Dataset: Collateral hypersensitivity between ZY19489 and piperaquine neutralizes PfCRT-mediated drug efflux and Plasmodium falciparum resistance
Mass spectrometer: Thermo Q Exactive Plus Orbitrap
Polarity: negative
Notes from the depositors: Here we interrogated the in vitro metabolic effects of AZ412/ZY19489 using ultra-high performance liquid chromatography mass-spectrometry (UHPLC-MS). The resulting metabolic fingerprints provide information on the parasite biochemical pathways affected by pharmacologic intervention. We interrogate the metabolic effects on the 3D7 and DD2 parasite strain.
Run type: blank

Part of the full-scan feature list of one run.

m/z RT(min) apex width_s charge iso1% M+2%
285.228 20.58 6.7e4 7 - - -
447.310 20.58 6.4e4 6 - - -
399.244 20.58 6.4e4 5 - - -
540.476 20.58 5.3e4 6 - - -
334.204 20.58 5.0e4 2 - - -
398.293 20.59 2.0e5 16 1 24 -
429.327 20.59 1.8e5 7 - - -
536.409 20.59 1.1e5 8 - - -
399.361 20.59 9.7e4 7 - - -
374.248 20.59 8.8e4 6 - - -
426.288 20.59 7.5e4 21 - - -
443.270 20.59 7.4e4 15 - - -
431.324 20.59 5.3e4 4 - - -
389.283 20.60 2.1e5 6 1 28 23
439.356 20.60 2.0e5 7 1 24 -
366.267 20.60 1.9e5 13 - - -
439.275 20.60 1.7e5 6 1 28 -
447.325 20.60 1.0e5 8 - - -
299.224 20.60 7.5e4 5 - - -
489.335 20.60 7.0e4 69 - - -
362.248 20.60 6.6e4 4 - - -
460.309 20.60 5.9e4 2 - - -
263.166 20.60 5.6e4 4 - - -
491.351 20.61 1.2e5 48 - - -
535.377 20.61 7.8e4 9 - - -
477.372 20.61 7.5e4 9 - - -
407.251 20.61 6.3e4 13 - - -
425.268 20.61 5.7e4 9 - - -
524.445 20.62 5.3e4 7 - - -
508.377 20.62 5.0e4 9 - - -
271.229 20.63 3.4e5 8 1 20 -
429.371 20.63 1.6e5 9 - - -
468.346 20.63 8.0e4 21 - - -
533.434 20.63 6.7e4 4 - - -
477.335 20.64 3.0e5 7 1 29 -
453.291 20.64 1.1e5 6 - - -
321.220 20.64 4.8e4 4 - - -
473.220 20.65 2.7e5 5 1 26 -
256.193 20.65 2.2e5 5 - - -
433.249 20.65 1.5e5 6 - - -
390.340 20.65 1.2e5 5 - - -
402.288 20.65 8.5e4 20 - - -
349.228 20.65 7.5e4 5 - - -
471.265 20.65 7.3e4 12 - - -
354.322 20.65 6.2e4 5 - - -
344.225 20.65 6.0e4 5 - - -
433.322 20.65 5.3e4 4 - - -
452.323 20.65 5.1e4 7 - - -
435.246 20.65 5.0e4 3 - - -
456.302 20.65 4.9e4 3 - - -
322.240 20.66 2.6e5 10 1 23 -
420.361 20.66 1.7e5 5 1 27 -
454.331 20.66 9.3e4 9 - - -
452.304 20.66 9.1e4 9 - - -
556.435 20.66 8.3e4 13 - - -
461.325 20.66 7.4e4 4 - - -
363.303 20.66 6.8e4 6 - - -
455.270 20.67 1.4e5 22 - - -
428.259 20.67 1.3e5 5 - - -
433.358 20.67 8.9e4 16 - - -
332.261 20.67 8.6e4 4 - - -
261.198 20.67 7.5e4 5 - - -
429.291 20.67 6.5e4 20 - - -
347.272 20.67 5.1e4 6 - - -
460.249 20.67 5.0e4 4 - - -
427.392 20.67 4.9e4 9 - - -
498.430 20.68 3.3e5 21 1 33 -
460.370 20.68 1.2e5 6 - - -
316.251 20.68 9.1e4 9 - - -
532.391 20.68 6.9e4 7 - - -
470.398 20.68 6.5e4 8 - - -
388.287 20.68 5.6e4 4 - - -
452.360 20.68 5.1e4 5 - - -
277.051 20.68 4.9e4 6 - - -
309.176 20.69 3.8e5 5 1 14 -
440.315 20.69 1.6e5 5 - - -
438.288 20.69 1.1e5 25 - - -
428.323 20.69 8.9e4 30 - - -
297.245 20.69 8.5e4 6 - - -
405.291 20.69 7.7e4 9 - - -
410.341 20.69 7.2e4 5 - - -
554.420 20.69 5.5e4 16 - - -
417.291 20.69 5.4e4 5 - - -
464.351 20.69 5.2e4 22 - - -
455.387 20.70 4.7e5 8 1 29 -
443.313 20.70 2.5e5 9 - - -
447.363 20.70 1.5e5 5 - - -
467.387 20.70 1.3e5 9 - - -
333.256 20.70 9.8e4 17 - - -
476.292 20.70 6.9e4 4 - - -
431.343 20.70 6.8e4 11 - - -
283.219 20.70 6.7e4 3 - - -
360.260 20.70 6.6e4 4 - - -
433.275 20.70 6.5e4 11 - - -
350.319 20.70 5.6e4 4 - - -
476.388 20.70 5.1e4 4 - - -
493.367 20.71 1.3e5 9 - - -
442.316 20.71 9.2e4 11 - - -
329.283 20.71 7.0e4 6 - - -
321.256 20.71 5.3e4 4 - - -
